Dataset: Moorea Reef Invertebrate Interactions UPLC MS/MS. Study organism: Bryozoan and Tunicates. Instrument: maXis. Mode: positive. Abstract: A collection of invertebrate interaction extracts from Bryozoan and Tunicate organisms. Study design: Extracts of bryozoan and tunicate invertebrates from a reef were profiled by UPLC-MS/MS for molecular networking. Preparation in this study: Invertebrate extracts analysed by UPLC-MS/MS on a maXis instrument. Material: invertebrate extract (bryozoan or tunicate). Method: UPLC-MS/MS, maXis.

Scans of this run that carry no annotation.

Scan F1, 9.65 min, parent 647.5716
strong (>30%): 644.5334 645.5720 647.5656
medium (5-30%): 205.1239 219.0986 226.9543 339.3622 416.8949 499.4461 644.5763

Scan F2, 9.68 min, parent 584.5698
strong (>30%): 256.2615 284.2924 419.1676 584.5616
medium (5-30%): 226.9523 243.9377 255.2311 311.2913 312.2956 581.4455

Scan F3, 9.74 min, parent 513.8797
strong (>30%): 95.0693 153.0608 226.9488 242.9239 256.2615 303.2187 309.9084 415.3203 430.2783 468.9101

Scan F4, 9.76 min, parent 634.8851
strong (>30%): 226.9520
medium (5-30%): 124.0448 147.1182 158.9592 357.3653 362.9270 430.8540 522.3273 567.5024 568.4125

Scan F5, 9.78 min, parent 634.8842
strong (>30%): 226.9505
medium (5-30%): 78.9215 147.9662 158.9641 300.2857 322.0277 362.9245 586.9988 598.9229 632.5046

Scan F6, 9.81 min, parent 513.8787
strong (>30%): 127.1113 190.8720 226.9505 243.9384 256.2645 305.2512 510.5114 511.3701 511.5500 513.8712

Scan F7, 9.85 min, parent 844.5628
strong (>30%): 776.5654 777.5681
medium (5-30%): 184.0730 226.9525 559.3970 670.4279 720.3623 769.8204 778.5825 799.5505

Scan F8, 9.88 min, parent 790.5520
strong (>30%): 184.0722 226.9472 722.5579
medium (5-30%): 164.0087 362.9286 401.2703 723.5544 745.5043 788.5563 788.8932

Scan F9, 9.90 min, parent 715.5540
strong (>30%): 226.9529 325.2707 564.4717 647.5574 648.5621 662.4498 663.4584
medium (5-30%): 178.0233 560.4979 657.4725

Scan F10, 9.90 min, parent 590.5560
strong (>30%): 283.2599 284.2950 312.3267 313.3258 339.3432 590.5484
medium (5-30%): 226.9574 230.9208 285.2951 365.3361

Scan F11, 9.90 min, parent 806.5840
strong (>30%): 184.0716 741.4857
medium (5-30%): 164.0060 185.0752 226.9479 735.5028 742.4918 791.5418 804.5948 806.5909

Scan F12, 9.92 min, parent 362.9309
strong (>30%): 158.9633 159.9677 251.1169 256.2647 296.0847
medium (5-30%): 145.1032 162.0169 164.0664 275.1931 317.2622

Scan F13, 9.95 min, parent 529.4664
strong (>30%): 141.1463 146.9805 158.9645 272.2711 283.2781 284.2577 326.2132 343.2935 431.3903 527.4521

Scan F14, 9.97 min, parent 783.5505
strong (>30%): 184.0746 185.0783 389.3059 391.3227 392.2896 647.5595 648.5574 723.5041 746.5001
medium (5-30%): 391.2690

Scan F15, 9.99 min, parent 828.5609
strong (>30%): 645.4850 769.4799 770.4833 828.5491
medium (5-30%): 158.9604 226.9465 227.9231 362.9257 430.9130 771.4885

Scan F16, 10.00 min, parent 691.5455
strong (>30%): 123.0805 124.0201 226.9520 352.8951 384.1452 518.4901 519.5040 536.5065 537.5018 689.4363

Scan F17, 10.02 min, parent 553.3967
strong (>30%): 311.2938 313.1819 551.6258
medium (5-30%): 158.9581 283.2614 284.2938 315.1776 382.2651 407.2129 551.3422

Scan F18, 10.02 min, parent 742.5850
strong (>30%): 184.0716 226.9562 270.9814 363.2848 364.2918 365.3044 378.2803 452.3378 467.3307 740.5325

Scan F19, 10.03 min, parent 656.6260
strong (>30%): 119.9020 158.8378 249.1918 299.3176 356.3617 388.8457 523.4000 524.8481 570.9612 654.4839

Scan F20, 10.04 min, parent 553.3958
strong (>30%): 283.2635 311.2953 313.1793 550.6283
medium (5-30%): 109.1059 216.9211 270.2726 312.2993 551.3570 553.3876

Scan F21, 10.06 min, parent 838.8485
strong (>30%): 226.9477 362.9234 430.9163 498.8969
medium (5-30%): 80.9394 157.0926 294.9374 499.9291 566.9012 836.5663

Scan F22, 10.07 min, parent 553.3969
strong (>30%): 311.2932 550.6260
medium (5-30%): 237.1059 283.2578 313.1762 322.2908 496.2492 551.3451 551.6387 553.3960

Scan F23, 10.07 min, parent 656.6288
strong (>30%): 226.9510 256.2643 279.1131 283.1248 318.9041 356.3585 357.3641 469.3010 520.5044 532.5299

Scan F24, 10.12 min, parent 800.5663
strong (>30%): 164.0081 184.0716 226.9535 294.1373 367.3230 405.3087 476.3343 595.7090 798.5351 800.5561

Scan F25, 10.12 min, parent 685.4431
strong (>30%): 124.0801 175.8207 226.9509 240.2684 361.3540 362.9210 542.4961 683.5716
medium (5-30%): 356.3579 530.5364

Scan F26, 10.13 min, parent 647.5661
strong (>30%): 647.5593
medium (5-30%): 226.9494 645.5312
weak (<5%): 250.1979 297.3084 416.8788 535.3308 536.3254 593.3415 645.4659

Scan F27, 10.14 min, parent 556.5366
strong (>30%): 145.1635 226.9525 227.9598 309.8528 311.3083 362.9215 553.3680 553.8452 554.5403 554.8614

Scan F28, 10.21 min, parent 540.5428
strong (>30%): 123.1161 234.9431 256.2622 257.2577 270.9971 285.3095 303.2880 311.2969 312.3186 538.4778

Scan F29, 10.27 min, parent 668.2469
strong (>30%): 158.9648 181.0948 226.9522 294.9294 362.9252 430.9124 467.8772 498.8859 521.8544 665.4720

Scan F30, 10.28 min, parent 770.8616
strong (>30%): 226.9524 362.9270 430.9145 703.4522
medium (5-30%): 158.9649 184.0718 294.9413 390.3024 704.4575 769.1405

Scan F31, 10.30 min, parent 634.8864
strong (>30%): 158.9627 226.9508
medium (5-30%): 96.0902 225.0763 227.9775 294.9369 337.1487 354.3708 555.7418 617.4926

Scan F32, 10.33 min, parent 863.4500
strong (>30%): 226.9500 660.4268 863.4420
medium (5-30%): 158.9647 235.1285 321.1825 364.1844 499.4686 756.5621 769.5281

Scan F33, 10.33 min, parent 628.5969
strong (>30%): 226.9569 284.2700 311.2946 312.2953 625.4914 625.6239
medium (5-30%): 204.1481 283.2632 284.2613 298.1252

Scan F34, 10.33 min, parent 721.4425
strong (>30%): 119.0845 226.9513 362.9236 564.4854 663.4546 717.4267 719.3212 719.4236
medium (5-30%): 681.4861 721.4399

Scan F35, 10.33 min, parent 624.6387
strong (>30%): 226.9551 283.2613 311.2913 312.3217 340.3610 354.3751 358.3588 621.6151
medium (5-30%): 205.1439 215.9804

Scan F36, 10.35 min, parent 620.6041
strong (>30%): 226.9520 311.2951 336.3241 582.5923 620.6058
medium (5-30%): 312.3028 319.2316 325.0539 591.3962 618.4524

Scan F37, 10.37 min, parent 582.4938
strong (>30%): 158.9644 175.9522 226.9525 261.1621 271.1689 300.2950 311.2950 456.8846 564.4697 567.4627

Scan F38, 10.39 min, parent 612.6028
strong (>30%): 158.9645 284.2946 311.2920 312.3244 329.3239
medium (5-30%): 135.0000 226.9491 285.2929 313.3335 610.4521

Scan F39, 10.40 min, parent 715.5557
strong (>30%): 647.5563 648.5628
medium (5-30%): 165.1610 226.9517 243.9437 325.2738 339.2853 445.3817 582.4858 649.5576

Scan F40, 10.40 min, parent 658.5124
strong (>30%): 225.0731 243.0833 518.4919 656.4813 656.6203
medium (5-30%): 328.3195 488.3435 520.5061 601.4550 655.5555

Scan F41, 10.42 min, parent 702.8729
strong (>30%): 226.9521 362.9249
medium (5-30%): 114.0980 158.9654 162.0245 166.0852 294.9374 325.2731 430.9140 700.6431

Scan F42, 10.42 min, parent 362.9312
strong (>30%): 85.8948 90.9755 158.9628 178.9863 207.1396 216.0472 217.0394 233.1477 361.1950
medium (5-30%): 266.2917

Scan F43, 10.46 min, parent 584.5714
strong (>30%): 283.2630 311.2947
medium (5-30%): 226.9505 243.9449 312.3009 447.4008 528.3779 582.4900 582.5853 584.5627

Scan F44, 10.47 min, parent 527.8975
strong (>30%): 226.9527 527.8964
medium (5-30%): 124.0162 294.0188 309.1324 325.0574 379.2469 380.2352 383.2197 489.2451

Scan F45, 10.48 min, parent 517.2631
strong (>30%): 158.9679 329.0981 332.1685 416.3415 515.3569 515.4487 517.2622
medium (5-30%): 62.9606 137.1280 515.3974

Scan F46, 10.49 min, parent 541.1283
strong (>30%): 158.9652 256.2636 311.2924 541.1205
medium (5-30%): 136.0077 260.1264 283.2621 312.3071 524.4808 539.1841

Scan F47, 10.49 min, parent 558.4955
strong (>30%): 158.9236 158.9608 216.9230 230.9489 284.1179 311.2940 346.2788 409.2074 445.2328 556.5287

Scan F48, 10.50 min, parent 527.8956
strong (>30%): 133.0916 226.9521 239.0960 244.9533 321.2757 368.2233 398.1820 487.4607 489.4652 527.8931

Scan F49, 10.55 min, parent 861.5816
strong (>30%): 192.1188 217.1594 226.9548 268.9727 362.9357 498.8984 540.5190 584.5760 838.7888 858.6268

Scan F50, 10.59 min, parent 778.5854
strong (>30%): 164.0155 387.2899 387.3763 388.3000 389.3006
medium (5-30%): 119.0801 163.0744 345.3492 385.2731 566.9084

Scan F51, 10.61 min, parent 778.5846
strong (>30%): 387.2886 392.2904 393.2955 393.3199 430.9194 439.1415 594.9662 638.5522 775.5230 775.5544

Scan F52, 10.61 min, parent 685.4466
strong (>30%): 385.3003 447.4203 469.3622 515.4490 563.5332 614.5167 615.5255 639.1789 683.4426 685.4409

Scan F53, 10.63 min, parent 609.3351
strong (>30%): 283.2615 609.3269
medium (5-30%): 176.0814 284.2655 311.2819 324.3004 327.1038 328.3223 504.7208 606.3909

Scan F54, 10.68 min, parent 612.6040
strong (>30%): 283.2600 284.2712 284.2853 610.4099 610.5786
medium (5-30%): 282.3091 530.7786 570.5424 609.3312 610.3469

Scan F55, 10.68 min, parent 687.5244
strong (>30%): 226.9492 619.5209 685.4411
medium (5-30%): 135.0011 177.0887 226.9873 242.9547 448.2913 620.5311 685.5513

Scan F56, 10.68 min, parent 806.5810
strong (>30%): 184.0735 226.9503 362.9247
medium (5-30%): 242.9237 296.2657 430.9228 502.0041 657.1440 702.8760 804.5872

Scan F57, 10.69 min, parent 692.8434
strong (>30%): 226.9501 352.8965
medium (5-30%): 115.0879 218.9143 281.1774 312.3075 456.0266 550.4739 551.3096 674.8572

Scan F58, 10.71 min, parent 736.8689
strong (>30%): 216.9247 226.9541 227.9572 362.9269 364.9273 365.3112 393.2776 430.9157 599.5732 734.5330

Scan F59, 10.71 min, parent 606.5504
strong (>30%): 226.9525 283.2609 296.2531 410.3190
medium (5-30%): 132.9831 284.2806 299.9401 322.2480 323.2783 431.2490

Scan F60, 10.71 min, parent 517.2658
strong (>30%): 107.9682 119.0690 175.9495 181.9813 226.9577 277.1560 381.2972 424.0593 429.4500 515.4571

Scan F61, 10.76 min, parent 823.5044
strong (>30%): 158.9655 184.0757 207.9990 226.9499 227.9612
medium (5-30%): 197.0851 362.9242 423.2776 436.8849 769.4923

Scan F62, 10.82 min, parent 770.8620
strong (>30%): 226.9501 294.9403 362.9239 430.9125
medium (5-30%): 227.9569 322.8021 363.9365 432.9778 590.4482 701.4155

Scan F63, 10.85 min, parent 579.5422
strong (>30%): 283.2650 311.2939
medium (5-30%): 94.9608 140.9575 249.1104 312.3209 359.1911 377.2964 515.2510 515.3007

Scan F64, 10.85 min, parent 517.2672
strong (>30%): 197.0605 277.1337 417.2198 436.1089 515.4003 517.2599
medium (5-30%): 226.9518 315.1830 331.9033 391.8365

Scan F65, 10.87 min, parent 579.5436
strong (>30%): 283.2624 312.3271 577.3560
medium (5-30%): 110.0366 283.2872 298.3106 304.3105 311.2932 313.3280 536.5131

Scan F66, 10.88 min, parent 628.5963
strong (>30%): 283.2620 311.2897 431.1259 542.5189 560.5053 560.5425 561.5237 625.3891 625.6227 626.5880

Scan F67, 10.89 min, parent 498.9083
strong (>30%): 158.9638 226.9508
medium (5-30%): 145.1463 159.9652 228.2327 289.1577 293.1657 349.1778 443.9812 497.2784

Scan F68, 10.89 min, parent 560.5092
strong (>30%): 193.0822 217.0716 263.1237 357.1541 420.0515 513.5585 517.3245 557.4722 557.5198 558.5299

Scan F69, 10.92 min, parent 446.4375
strong (>30%): 235.1288 236.0905 245.1141 300.1713 347.2848 381.3165 406.0774 443.3610 444.3499 446.4338

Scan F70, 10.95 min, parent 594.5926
strong (>30%): 207.1682 239.0889 248.1535 312.3288 354.8949 390.9034 421.3288 489.4589 591.5024 594.5840

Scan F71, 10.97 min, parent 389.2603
strong (>30%): 175.8574 178.9888 199.1148 211.0884 249.1821 251.1356 273.1708 321.1246 328.1917 361.1986

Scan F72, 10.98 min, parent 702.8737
strong (>30%): 226.9503 362.9255
medium (5-30%): 111.1239 158.9624 294.9343 361.7653 364.9234 419.2766 430.9137 669.4575

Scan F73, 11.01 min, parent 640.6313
strong (>30%): 109.1039 216.9223 226.9506 280.2146 310.1289 311.2930 356.3529 401.2545 435.1744 637.4306

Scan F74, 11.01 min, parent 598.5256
strong (>30%): 226.9500 596.6019
medium (5-30%): 119.0498 296.1396 304.1926 312.2945 329.2089 347.2555 433.2513 595.3767

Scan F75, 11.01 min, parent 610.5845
strong (>30%): 283.2635 355.0712 610.5804
medium (5-30%): 239.0952 248.9469 256.9594 297.2722 356.0651 357.0740 608.6022

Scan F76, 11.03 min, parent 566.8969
strong (>30%): 158.9631 226.9510
medium (5-30%): 284.2959 311.2936
weak (<5%): 227.9578 283.2634 312.2994 313.3244 362.9246 564.3362

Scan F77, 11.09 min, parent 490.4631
strong (>30%): 158.9650 226.9530 487.4377 490.4657
medium (5-30%): 217.0397 245.1894 298.9120 335.1725 369.2767 435.2289

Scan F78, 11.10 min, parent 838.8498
strong (>30%): 226.9504 362.9265 430.9136
medium (5-30%): 184.0707 294.9360 431.9161 498.9028 499.9219 566.8911 566.9051

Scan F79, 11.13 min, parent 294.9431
strong (>30%): 90.9755 124.1110 158.9636 293.1622
medium (5-30%): 153.8589 244.0317

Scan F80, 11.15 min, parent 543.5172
strong (>30%): 135.0022 140.9524 158.9604 180.9873 274.0852 284.2975 341.2066 363.3334 516.8264 541.4531

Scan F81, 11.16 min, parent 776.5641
strong (>30%): 109.1120 164.0032 184.0716 202.8620 362.9297 385.2728 387.2934 427.3465 635.5579 718.5407

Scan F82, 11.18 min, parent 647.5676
strong (>30%): 162.1838 226.9494 239.1624 242.9229 308.9107 335.2335 341.3095 349.2034 368.3474 385.0812

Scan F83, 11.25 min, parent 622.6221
strong (>30%): 216.9244 226.9494 311.2910 312.2961 338.3497 622.6170
medium (5-30%): 265.9544 340.3466 356.3616 620.5939

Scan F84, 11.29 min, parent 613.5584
strong (>30%): 283.2628 613.5596
medium (5-30%): 158.9669 226.9477 243.9353 249.0972 277.9283 283.3024 537.2084 611.4808

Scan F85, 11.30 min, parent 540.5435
strong (>30%): 52.8958 158.9654 226.9520 243.9384 256.2702 356.2372 506.3583 524.5238 538.3246 540.5439

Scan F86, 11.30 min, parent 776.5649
strong (>30%): 164.0076 184.0764 226.9544 243.9384 362.9162 385.2737 386.2754 386.3156 387.2808 423.2654

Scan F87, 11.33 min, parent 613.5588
strong (>30%): 226.9481 270.9781 613.5510
medium (5-30%): 135.0068 157.0054 179.8839 283.2604 312.2948 541.5040 609.7560

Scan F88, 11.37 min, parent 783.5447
strong (>30%): 122.0954 226.9492 647.5588 648.5615
medium (5-30%): 158.9629 164.0102 293.1758 325.2723 368.2675 382.0625

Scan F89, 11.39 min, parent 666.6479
strong (>30%): 226.9498 284.2769 311.2914 664.4509
medium (5-30%): 217.1032 260.9337 362.9278 383.3769 430.9126 498.9240

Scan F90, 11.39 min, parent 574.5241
strong (>30%): 80.9590 158.9658 176.9771 226.9523 240.2275 301.2122 398.2271 410.2717 419.2844 546.1601

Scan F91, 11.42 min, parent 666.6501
strong (>30%): 158.9626 226.9518 251.1382 311.2895 362.9248 430.9058 663.5949
medium (5-30%): 157.0999 256.2688 620.7964

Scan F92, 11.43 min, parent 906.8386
strong (>30%): 226.9503 430.9147 498.9001
medium (5-30%): 359.2578 362.9261 402.3859 431.9120 566.8824 568.8990 634.8669

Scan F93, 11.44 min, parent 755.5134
strong (>30%): 123.0407 158.9635 197.1213 273.2658 284.9080 309.2916 619.5297 620.5264 621.5206 753.6661

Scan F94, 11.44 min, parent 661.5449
strong (>30%): 226.9507 255.9905 326.2987 366.9057 377.2681 507.5580 527.3925 614.2530 661.5373
medium (5-30%): 523.4622

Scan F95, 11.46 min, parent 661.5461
strong (>30%): 123.0408 130.1543 158.9654 226.9510 257.0674 382.3656 471.4063 531.4751 658.6174 661.5369

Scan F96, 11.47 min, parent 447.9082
strong (>30%): 106.9538 158.9647 175.9470 188.9806 226.9486 242.9249 243.0166 247.1641 259.0275 436.2407

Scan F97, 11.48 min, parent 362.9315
strong (>30%): 90.9750 113.0762 122.0940 158.9638 215.1243 219.8496 226.9544 345.2122
medium (5-30%): 293.1248 319.1461

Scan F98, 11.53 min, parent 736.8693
strong (>30%): 226.9501 430.9105 498.9002
medium (5-30%): 158.9638 159.9672 227.9565 325.2643 621.5297 696.1378 702.3966

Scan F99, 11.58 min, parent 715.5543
strong (>30%): 158.9618 226.9523 242.9247 243.9415 433.3158 557.5071 647.5563 648.5591 712.5963 713.6098

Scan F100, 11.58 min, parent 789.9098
strong (>30%): 98.8663 184.0766 226.9515 227.9471 256.2542 352.8919 362.9232 432.9143 515.8987 644.5582

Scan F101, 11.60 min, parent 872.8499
strong (>30%): 128.0952 158.9678 226.9489 277.1361 362.9165 362.9428 498.9111 566.8704 869.7831 870.7454

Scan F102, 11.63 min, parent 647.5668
strong (>30%): 158.9600 160.9674 227.9543 311.0286 338.1085 341.3051 398.8841 410.1062 473.3505 501.4725

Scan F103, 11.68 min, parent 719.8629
strong (>30%): 133.0034 151.1443 226.9476 242.9214 294.9369 373.2794 628.8694 649.5480 650.4185 665.4600

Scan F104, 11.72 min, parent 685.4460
strong (>30%): 685.4379
medium (5-30%): 222.2127 226.9510 284.2883 325.2719 326.2731 356.3500 619.5248 683.5104 683.6378

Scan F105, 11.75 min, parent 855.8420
strong (>30%): 158.9646 187.1456 216.9403 226.9478 362.9236 378.9057 447.9071 516.8782 813.5067 853.4692

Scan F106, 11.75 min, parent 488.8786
strong (>30%): 216.9227 218.9209 226.9546 277.1771 355.1694 379.3589 405.8262 487.2406 487.3240 487.3745

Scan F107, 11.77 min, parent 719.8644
strong (>30%): 226.9525 228.9542 242.9240 243.9412
medium (5-30%): 156.1916 210.0118 213.1102 215.8336 444.8908 448.3206

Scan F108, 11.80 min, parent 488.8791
strong (>30%): 137.1042 148.8842 158.9617 217.0422 226.8704 226.9474 227.9556 451.3581 474.3173 486.3570

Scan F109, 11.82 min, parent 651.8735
strong (>30%): 175.9476 220.0949 226.9512 242.0509 242.9199 243.9402 244.9269 294.9331 506.0063 585.3858

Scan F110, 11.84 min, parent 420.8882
strong (>30%): 226.9503 247.1621 265.0057 309.1709 351.2411 355.1060 385.7625 418.3956 419.2746
medium (5-30%): 419.2383

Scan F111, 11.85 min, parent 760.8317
strong (>30%): 52.0446 123.0392 165.1004 226.9527 327.2317 362.9284 420.8847 535.0234 691.4171 756.0380

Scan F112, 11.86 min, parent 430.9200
strong (>30%): 158.9624
medium (5-30%): 90.9777 159.9753 163.1073 226.9503 259.1350 261.1464 311.2903 327.1909 428.2397

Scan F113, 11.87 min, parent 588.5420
strong (>30%): 59.0172 104.0713 226.9498 270.2399 355.2359 433.2510 434.8849 480.8373 554.8694 586.5225

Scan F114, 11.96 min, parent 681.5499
strong (>30%): 678.5737 681.5479
medium (5-30%): 122.9242 163.1457 174.9358 226.9509 227.9537 270.9768 312.3012 679.4185

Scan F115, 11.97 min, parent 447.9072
strong (>30%): 107.9664 123.0433 163.0746 175.9527 178.9945 180.9905 187.9899 215.0692 259.0325 261.0151

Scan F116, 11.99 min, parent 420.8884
strong (>30%): 148.9812 158.9554 216.9572 249.1758 321.1531 330.1945 341.2730 419.2586 419.2893 419.3201

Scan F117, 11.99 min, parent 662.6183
strong (>30%): 226.9536 305.1643 591.5842
medium (5-30%): 174.9433 216.9162 226.9753 264.2572 298.9182 321.0284 420.8773

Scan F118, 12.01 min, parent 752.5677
strong (>30%): 158.9706 164.0051 205.1889 226.9548 295.1851 389.3067 430.9199 707.4891 709.4055 752.5692
